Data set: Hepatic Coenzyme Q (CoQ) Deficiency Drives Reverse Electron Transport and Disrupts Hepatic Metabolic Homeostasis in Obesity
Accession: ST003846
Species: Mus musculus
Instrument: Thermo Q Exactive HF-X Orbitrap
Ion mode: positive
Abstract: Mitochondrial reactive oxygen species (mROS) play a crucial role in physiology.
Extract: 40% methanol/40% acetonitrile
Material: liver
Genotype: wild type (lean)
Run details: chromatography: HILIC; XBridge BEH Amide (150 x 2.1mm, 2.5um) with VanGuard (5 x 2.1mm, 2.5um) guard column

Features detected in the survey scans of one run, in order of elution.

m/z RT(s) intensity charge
237.979 568 3.7e4 -
240.925 568 3.0e4 -
240.916 568 2.5e4 -
300.892 568 2.3e4 -
275.935 568 2.3e4 -
256.890 568 1.9e4 -
382.866 568 1.9e4 -
164.930 569 1.8e5 -
262.907 569 8.9e4 -
177.958 569 7.7e4 -
186.912 569 4.3e4 -
220.926 569 3.6e4 -
129.053 569 3.4e4 -
218.934 569 3.3e4 -
284.889 569 3.2e4 -
195.969 569 3.1e4 -
322.874 569 2.4e4 -
217.951 569 2.1e4 -
261.110 569 2.1e4 -
242.908 569 2.0e4 -
283.019 571 1.6e5 -
243.027 571 1.5e5 -
207.006 571 4.9e4 -
409.154 571 3.1e4 -
324.928 571 1.9e4 -
226.905 571 1.7e4 -
176.924 571 1.7e4 -
261.037 572 9.8e4 -
358.122 572 6.8e4 -
322.071 572 5.4e4 -
110.072 572 5.1e4 -
305.001 572 5.0e4 -
278.064 572 3.7e4 -
225.016 572 2.9e4 -
116.011 572 2.5e4 -
180.087 572 2.0e4 -
361.079 572 1.7e4 -
277.140 574 1.9e5 -
346.041 574 5.4e4 -
283.046 574 4.5e4 -
